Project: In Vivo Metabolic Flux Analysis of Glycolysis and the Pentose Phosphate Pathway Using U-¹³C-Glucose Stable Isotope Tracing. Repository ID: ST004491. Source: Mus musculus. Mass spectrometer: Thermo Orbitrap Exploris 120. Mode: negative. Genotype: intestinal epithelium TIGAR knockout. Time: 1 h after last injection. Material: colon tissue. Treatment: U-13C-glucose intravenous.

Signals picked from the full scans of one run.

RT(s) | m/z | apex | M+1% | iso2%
287 | 610.0358 | 1.9e6 | 22 | 6
287 | 168.0246 | 2.6e5 | - | -
287 | 192.0231 | 2.6e5 | - | -
287 | 214.9653 | 2.4e5 | - | -
287 | 192.9114 | 2.2e5 | - | -
288 | 348.0870 | 1.2e6 | 18 | 7
288 | 112.0517 | 8.8e5 | - | -
288 | 298.0238 | 8.2e5 | - | -
288 | 286.0602 | 7.1e5 | 30 | 21
288 | 692.0392 | 5.4e5 | 23 | 10
288 | 166.0179 | 4.8e5 | 13 | 7
288 | 292.0804 | 4.0e5 | - | -
288 | 200.0564 | 3.8e5 | 14 | -
288 | 594.5636 | 2.1e5 | 24 | 37
288 | 378.1043 | 7.5e5 | 16 | 15
288 | 378.0976 | 1.2e6 | 23 | 9
288 | 134.0472 | 4.1e5 | - | -
288 | 381.1077 | 3.7e5 | 14 | -
288 | 117.9287 | 3.5e5 | 11 | -
288 | 99.0087 | 4.8e5 | - | -
289 | 129.0194 | 1.1e6 | - | -
289 | 146.9660 | 2.6e5 | - | -
289 | 141.0169 | 1.3e6 | - | -
289 | 99.0088 | 4.8e5 | 6 | -
290 | 272.8832 | 4.1e5 | - | -
290 | 172.9579 | 3.4e5 | - | -
290 | 236.9528 | 2.1e5 | - | -
290 | 129.0194 | 1.0e6 | - | -
290 | 140.0118 | 4.8e5 | - | -
291 | 215.0520 | 1.7e6 | - | -
291 | 299.0263 | 9.9e5 | 8 | -
291 | 185.0567 | 4.3e5 | - | -
291 | 272.0072 | 2.6e5 | - | -
291 | 152.9958 | 1.2e6 | - | -
291 | 296.0517 | 9.3e5 | 9 | -
291 | 87.0087 | 7.9e5 | - | -
291 | 410.5635 | 3.0e5 | - | -
291 | 89.0244 | 1.0e6 | - | -
291 | 533.0895 | 3.7e5 | - | -
291 | 549.0637 | 3.0e5 | 21 | -
291 | 556.1648 | 2.9e5 | 18 | -
291 | 704.0982 | 1.0e6 | 21 | -
291 | 362.0858 | 2.9e5 | - | -
291 | 277.9527 | 2.8e5 | - | -
291 | 360.0870 | 2.4e5 | 20 | -
292 | 114.0561 | 1.8e6 | - | -
292 | 129.0194 | 1.0e6 | - | -
292 | 133.0143 | 1.0e6 | 16 | -
292 | 101.0244 | 4.7e5 | - | -
292 | 187.0635 | 2.5e5 | - | -
292 | 429.1044 | 2.1e6 | 12 | 3
292 | 666.1427 | 1.2e6 | - | -
292 | 158.0459 | 1.1e6 | - | -
292 | 167.0462 | 8.3e5 | - | -
292 | 186.0601 | 6.8e5 | 8 | 11
292 | 243.0275 | 6.8e5 | 12 | -
292 | 173.0092 | 3.7e5 | 17 | -
292 | 115.0594 | 3.4e5 | - | -
292 | 201.0711 | 3.1e5 | 21 | -
292 | 307.0800 | 2.9e5 | 20 | -
292 | 152.9958 | 1.9e6 | 4 | -
292 | 859.2160 | 1.3e6 | 26 | 9
292 | 78.9590 | 9.7e5 | - | -
292 | 112.0517 | 9.6e5 | - | -
292 | 202.0788 | 9.1e5 | 20 | -
292 | 134.8949 | 8.4e5 | - | -
292 | 203.0867 | 4.5e5 | - | -
292 | 925.1620 | 3.6e5 | - | -
292 | 215.0457 | 3.4e5 | - | -
292 | 273.1204 | 3.1e5 | 17 | -
292 | 458.0834 | 3.0e5 | - | -
292 | 701.0780 | 2.9e5 | 34 | -
292 | 78.9582 | 2.2e5 | - | -
292 | 720.0724 | 2.1e5 | 25 | 21
293 | 185.0568 | 2.0e6 | - | -
293 | 230.9968 | 1.4e6 | - | -
293 | 191.0197 | 1.2e6 | 14 | -
293 | 881.1983 | 1.1e6 | 27 | 9
293 | 147.0299 | 1.1e6 | - | -
293 | 116.9285 | 9.8e5 | - | -
293 | 903.1809 | 7.2e5 | 27 | -
293 | 101.0244 | 6.5e5 | - | -
293 | 682.1168 | 4.7e5 | - | -
293 | 897.1719 | 3.9e5 | 27 | 18
293 | 311.9794 | 3.9e5 | - | -
293 | 85.0043 | 3.8e5 | - | -
293 | 171.0064 | 3.5e5 | - | -
293 | 245.1143 | 3.2e5 | - | -
293 | 644.1603 | 3.0e5 | 29 | -
293 | 159.0299 | 2.5e5 | - | -
293 | 159.0492 | 2.4e5 | - | -
293 | 688.1242 | 1.5e6 | 18 | -
293 | 919.1542 | 5.8e5 | - | -
293 | 71.0139 | 3.8e5 | - | -
293 | 667.1463 | 2.7e5 | - | -
293 | 608.1502 | 5.8e5 | - | -
293 | 941.1358 | 4.2e5 | - | -
293 | 140.0119 | 2.1e6 | - | -
293 | 625.2572 | 3.2e5 | 27 | -
294 | 179.0561 | 1.2e6 | - | -
294 | 239.1150 | 9.2e5 | 13 | -
294 | 230.9969 | 1.8e6 | 12 | 5
294 | 99.0087 | 3.7e5 | - | -
294 | 88.0404 | 3.5e5 | 12 | -
294 | 272.0072 | 2.6e5 | - | -
294 | 145.0143 | 2.5e5 | - | -
294 | 418.0926 | 2.3e5 | - | -
294 | 525.1579 | 2.5e5 | 32 | 18
294 | 128.0353 | 2.1e5 | - | -
294 | 134.0472 | 2.5e5 | 10 | -
295 | 172.9579 | 2.9e5 | - | -
295 | 310.1021 | 5.6e5 | 26 | 19
295 | 87.0087 | 5.6e5 | - | -
295 | 99.0088 | 3.7e5 | 7 | -
295 | 195.9058 | 3.2e5 | - | -
295 | 445.1312 | 2.8e5 | 18 | -
295 | 326.0760 | 2.3e5 | 33 | 19
296 | 134.0472 | 2.3e5 | - | -
296 | 324.0937 | 2.0e6 | 12 | 2
296 | 236.0776 | 3.3e5 | 11 | -
296 | 146.9660 | 2.6e5 | - | -
296 | 116.0353 | 3.3e5 | - | -
296 | 325.0146 | 2.2e5 | 16 | -
296 | 303.0327 | 2.1e5 | 16 | -
296 | 154.0622 | 5.5e5 | - | -
297 | 172.9579 | 3.2e5 | - | -
297 | 117.9287 | 3.0e5 | - | -
297 | 146.9660 | 3.3e5 | - | -
297 | 154.9474 | 5.2e5 | - | -
297 | 134.0472 | 2.2e5 | - | -
297 | 236.9528 | 2.2e5 | - | -
298 | 272.8832 | 5.1e5 | - | -
298 | 89.0244 | 8.5e5 | - | -
298 | 146.9660 | 3.7e5 | - | -
299 | 141.0169 | 1.3e6 | - | -
299 | 201.0255 | 3.8e5 | - | -
299 | 535.0844 | 2.9e5 | - | -
299 | 129.0194 | 7.0e5 | - | -
299 | 154.9474 | 5.3e5 | - | -
299 | 172.9579 | 3.8e5 | - | -
300 | 141.0170 | 1.3e6 | - | -
300 | 146.9660 | 4.0e5 | - | -
300 | 195.9058 | 4.6e5 | - | -
300 | 87.0087 | 6.2e5 | - | -
301 | 154.0622 | 6.2e5 | 11 | -
301 | 432.0435 | 2.1e5 | - | -
301 | 141.0170 | 9.8e5 | - | -
301 | 179.0561 | 9.0e5 | - | -
301 | 366.0143 | 5.8e5 | 13 | -
301 | 321.1303 | 3.6e5 | - | -
301 | 448.0174 | 2.4e5 | - | -
301 | 134.8947 | 1.5e6 | - | -
301 | 129.0193 | 7.5e5 | - | -
301 | 128.0353 | 6.5e5 | - | -
301 | 350.0404 | 5.9e5 | 14 | 9
301 | 695.0803 | 4.2e5 | 33 | -
301 | 679.1062 | 3.4e5 | 24 | -
301 | 173.0091 | 3.3e5 | - | -
301 | 245.1143 | 2.1e5 | - | -
302 | 344.0323 | 1.4e6 | 15 | -
302 | 657.1247 | 1.1e6 | 24 | -
302 | 673.0989 | 8.4e5 | 26 | 11
302 | 334.0715 | 7.1e5 | - | -
302 | 686.0993 | 4.1e5 | 20 | -
302 | 87.0087 | 1.2e6 | - | -
302 | 133.0143 | 1.0e6 | 14 | -
302 | 160.0073 | 9.1e5 | - | -
302 | 307.9803 | 4.4e5 | - | -
302 | 404.0072 | 3.0e5 | - | -
302 | 111.0088 | 1.6e6 | - | -
302 | 290.0340 | 4.1e5 | - | -
302 | 980.1817 | 3.9e5 | 38 | -
302 | 964.2080 | 2.8e5 | 48 | -
302 | 70.5717 | 2.6e5 | - | -
302 | 323.9963 | 2.4e5 | - | -
302 | 669.0799 | 2.3e5 | - | -
303 | 651.1165 | 1.9e6 | 28 | -
303 | 993.1828 | 2.7e5 | 59 | -
303 | 304.0611 | 2.5e5 | - | -
303 | 89.0244 | 1.0e6 | - | -
303 | 73.7912 | 3.2e5 | - | -
303 | 326.9907 | 3.1e5 | - | -
303 | 74.0247 | 2.9e5 | - | -
303 | 408.0074 | 2.6e5 | - | -
303 | 613.1602 | 2.1e6 | 32 | 11
303 | 143.0462 | 1.7e6 | - | -
303 | 128.0353 | 1.6e6 | 10 | -
303 | 179.0561 | 1.0e6 | - | -
303 | 179.0462 | 6.1e5 | - | -
303 | 574.1557 | 5.8e5 | 25 | -
303 | 76.5195 | 5.8e5 | - | -
303 | 637.1367 | 2.9e5 | - | -
303 | 275.0991 | 2.8e5 | - | -
303 | 228.0990 | 2.8e5 | - | -
303 | 202.0743 | 2.4e5 | - | -
303 | 74.0241 | 2.1e5 | - | -
304 | 160.0074 | 1.4e6 | - | -
304 | 87.0087 | 1.3e6 | - | -
304 | 177.0339 | 1.2e6 | 15 | -
304 | 210.0884 | 9.5e5 | - | -
304 | 657.1531 | 3.8e5 | - | -
304 | 231.0445 | 3.3e5 | - | -
304 | 407.9984 | 3.1e5 | - | -
304 | 197.0568 | 2.7e5 | - | -
304 | 203.0866 | 1.5e6 | - | -
304 | 165.0405 | 7.6e5 | - | -
304 | 193.0263 | 3.6e5 | - | -
304 | 242.0784 | 2.9e5 | - | -
304 | 72.5715 | 1.2e6 | - | -
304 | 413.0807 | 4.3e5 | - | -
304 | 203.0822 | 4.1e5 | - | -
304 | 326.9944 | 2.9e5 | - | -
304 | 384.9715 | 2.7e5 | - | -
304 | 72.6829 | 2.6e5 | - | -
304 | 271.0856 | 2.1e5 | - | -
304 | 111.0088 | 1.6e6 | - | -
304 | 443.9865 | 2.5e5 | - | -
304 | 960.2233 | 2.4e5 | - | -
304 | 998.1782 | 2.4e5 | - | -
304 | 73.0295 | 2.3e5 | - | -
304 | 270.0823 | 2.2e5 | - | -
305 | 538.0827 | 3.6e5 | - | -
305 | 349.0658 | 3.5e5 | - | -
305 | 351.0723 | 3.1e5 | - | -
305 | 305.0449 | 2.9e5 | - | -
305 | 231.0987 | 2.6e5 | - | -
305 | 161.0455 | 1.1e6 | 12 | -
305 | 614.1351 | 1.0e6 | 37 | 20
305 | 129.0194 | 9.4e5 | - | -
305 | 347.0528 | 7.0e5 | - | -
305 | 715.1009 | 6.1e5 | 36 | -
305 | 1022.1852 | 4.1e5 | 40 | 30
305 | 99.0451 | 3.8e5 | - | -
305 | 1000.2032 | 3.4e5 | - | -
305 | 658.1562 | 2.3e5 | 40 | -
305 | 572.2318 | 2.2e5 | - | -
305 | 675.1215 | 2.1e6 | 29 | -
305 | 192.0231 | 7.4e5 | - | -
305 | 428.0588 | 6.6e5 | 22 | -
305 | 982.2053 | 5.1e5 | 43 | 19
305 | 665.1395 | 4.0e5 | - | -
305 | 77.0137 | 2.3e5 | - | -
305 | 350.0692 | 2.2e5 | - | -
305 | 366.9973 | 2.1e5 | - | -
306 | 691.0956 | 8.0e5 | 25 | -
306 | 134.8946 | 7.8e5 | - | -
306 | 418.0016 | 3.3e5 | - | -
306 | 713.0773 | 2.9e5 | - | -
306 | 161.0456 | 1.3e6 | 10 | -
306 | 134.0472 | 6.6e5 | - | -
306 | 697.1032 | 3.5e5 | - | -
306 | 731.0748 | 3.3e5 | - | -
306 | 368.0377 | 2.3e5 | - | -
306 | 651.1416 | 2.6e5 | - | -
306 | 195.9058 | 2.9e5 | - | -
306 | 424.0331 | 2.3e5 | - | -
307 | 116.9286 | 1.1e6 | - | -
307 | 85.0295 | 6.6e5 | 7 | -
307 | 245.9711 | 4.2e5 | - | -
307 | 692.1129 | 3.9e5 | - | -
307 | 194.9058 | 1.7e6 | - | -
307 | 830.1006 | 4.0e5 | 27 | -
307 | 306.0675 | 3.3e5 | - | -
307 | 1009.1648 | 5.4e5 | 44 | 17
307 | 273.1205 | 3.0e5 | - | -
307 | 991.1671 | 2.6e5 | 48 | -
307 | 480.0303 | 2.3e5 | - | -
307 | 288.8878 | 1.8e6 | - | -
307 | 969.1853 | 9.2e5 | 46 | 19
307 | 304.0787 | 6.6e5 | - | -
307 | 270.8773 | 3.4e5 | - | -
307 | 73.5672 | 2.5e5 | - | -
307 | 335.0750 | 2.3e5 | - | -
307 | 744.1052 | 2.1e5 | - | -
308 | 188.9626 | 1.1e6 | - | -
308 | 198.8933 | 4.4e5 | - | -
308 | 684.0839 | 3.2e5 | - | -
308 | 86.0109 | 3.0e5 | - | -
308 | 578.0097 | 2.1e5 | - | -
308 | 562.0358 | 3.9e5 | - | -
308 | 212.9336 | 2.1e5 | - | -
308 | 128.0353 | 8.8e5 | - | -
308 | 124.0074 | 3.5e5 | - | -
308 | 924.0422 | 2.6e5 | - | -
308 | 760.0790 | 2.5e5 | 26 | -
308 | 244.9598 | 2.5e5 | - | -
308 | 266.9309 | 2.4e5 | - | -
309 | 222.9778 | 1.2e6 | - | -
309 | 382.8698 | 6.2e5 | 17 | -
309 | 545.0706 | 5.2e5 | - | -
309 | 306.9810 | 4.0e5 | - | -
309 | 908.0694 | 2.6e5 | 41 | -
309 | 299.0357 | 2.6e5 | - | -
309 | 358.9159 | 2.3e5 | - | -
309 | 796.0764 | 1.7e6 | 26 | -
309 | 102.0560 | 1.7e6 | - | -
309 | 652.0464 | 1.2e6 | 26 | -
309 | 86.0110 | 6.6e5 | - | -
309 | 425.0807 | 5.4e5 | 18 | 14
309 | 436.8933 | 4.0e5 | - | -
309 | 208.9160 | 2.9e5 | - | -
309 | 283.9441 | 2.7e5 | - | -
309 | 80.9633 | 2.7e5 | - | -
309 | 666.1151 | 2.6e5 | - | -
309 | 393.0176 | 2.2e5 | - | -
309 | 812.0504 | 6.3e5 | - | -
309 | 211.9107 | 5.9e5 | - | -
309 | 73.5673 | 5.6e5 | - | -
309 | 779.1109 | 3.2e5 | - | -
309 | 74.0247 | 2.4e5 | - | -
309 | 176.8899 | 2.1e5 | - | -
309 | 195.0510 | 2.1e6 | - | -
309 | 129.0387 | 2.1e6 | - | -
309 | 197.8950 | 1.7e6 | - | -
309 | 180.9000 | 5.0e5 | - | -
309 | 179.8844 | 4.8e5 | - | -
309 | 460.0254 | 4.3e5 | - | -
309 | 265.9336 | 4.2e5 | - | -
309 | 104.0623 | 3.9e5 | - | -
309 | 667.1188 | 2.6e5 | - | -
309 | 131.0447 | 2.5e5 | - | -
310 | 809.1551 | 1.5e6 | 51 | -
310 | 165.0405 | 1.1e6 | - | -
310 | 194.9004 | 8.1e5 | - | -
310 | 993.6559 | 5.2e5 | 91 | -
310 | 253.0501 | 4.0e5 | - | -
310 | 250.9184 | 3.3e5 | - | -
310 | 204.0514 | 2.3e5 | - | -
310 | 453.1016 | 2.1e5 | - | -
310 | 212.9089 | 2.1e5 | - | -
310 | 218.0670 | 1.6e6 | - | -
310 | 129.0194 | 1.4e6 | - | -
310 | 342.9113 | 1.2e6 | - | -
310 | 225.0616 | 8.0e5 | - | -
310 | 831.1373 | 5.7e5 | 67 | 49
310 | 219.0703 | 5.3e5 | - | -
310 | 687.1068 | 4.0e5 | - | -
310 | 282.0383 | 3.8e5 | - | -
310 | 220.0737 | 3.2e5 | - | -
310 | 284.0450 | 2.1e5 | - | -
310 | 307.1147 | 1.9e6 | 10 | -
310 | 87.0087 | 1.8e6 | - | -
310 | 133.0143 | 1.4e6 | - | -
310 | 281.9839 | 1.3e6 | 21 | -
310 | 221.0771 | 7.5e5 | 26 | -
310 | 266.9401 | 6.5e5 | - | -
310 | 175.0248 | 6.0e5 | - | -
310 | 316.0844 | 5.7e5 | - | -
310 | 101.0244 | 5.1e5 | - | -
310 | 135.0299 | 4.7e5 | - | -
310 | 168.0278 | 4.0e5 | - | -
310 | 168.9894 | 3.4e5 | - | -
310 | 200.0565 | 3.0e5 | - | -
310 | 225.0994 | 2.7e5 | - | -
310 | 170.9520 | 2.2e5 | - | -
310 | 104.0628 | 2.0e6 | - | -
310 | 314.0188 | 1.8e6 | - | -
310 | 426.9867 | 1.6e6 | - | -
310 | 795.1982 | 1.5e6 | 36 | -
310 | 315.0810 | 1.4e6 | - | -
310 | 245.9711 | 1.3e6 | - | -
310 | 165.9602 | 9.9e5 | - | -
310 | 408.9762 | 7.4e5 | - | -
310 | 363.0377 | 6.3e5 | - | -
310 | 694.1282 | 5.9e5 | - | -
310 | 298.0237 | 5.7e5 | - | -
310 | 265.1480 | 5.5e5 | - | -
310 | 105.0661 | 5.5e5 | - | -
310 | 99.9258 | 3.9e5 | - | -
310 | 184.9709 | 3.5e5 | - | -
310 | 847.1099 | 3.1e5 | - | -
311 | 100.9336 | 2.2e6 | - | -
311 | 88.0403 | 1.5e6 | - | -
311 | 112.0517 | 9.6e5 | - | -
311 | 407.0126 | 8.5e5 | - | -
311 | 134.0351 | 5.4e5 | - | -
311 | 735.1771 | 4.7e5 | - | -
311 | 227.9606 | 4.2e5 | - | -
311 | 96.9695 | 3.8e5 | - | -
311 | 331.0551 | 3.6e5 | - | -
311 | 814.0990 | 3.6e5 | - | -
311 | 317.0878 | 3.3e5 | - | -
311 | 83.0138 | 2.9e5 | - | -
311 | 442.0732 | 1.5e6 | 28 | -
311 | 620.1011 | 1.2e6 | 25 | -
311 | 958.1285 | 8.4e5 | 45 | -
311 | 541.1176 | 7.4e5 | - | -
311 | 458.0472 | 6.7e5 | - | -
311 | 273.3430 | 3.6e5 | - | -
311 | 974.1031 | 3.5e5 | - | -
311 | 193.0353 | 2.2e5 | - | -
311 | 571.0291 | 5.6e5 | - | -
311 | 589.0397 | 5.0e5 | - | -
311 | 578.1241 | 4.3e5 | - | -
312 | 241.0119 | 1.4e6 | 17 | -
312 | 272.7346 | 5.3e5 | 65 | -
312 | 606.9304 | 3.6e5 | - | -
312 | 333.0049 | 3.5e5 | - | -
312 | 279.0584 | 3.5e5 | - | -
312 | 201.0710 | 1.8e6 | - | -
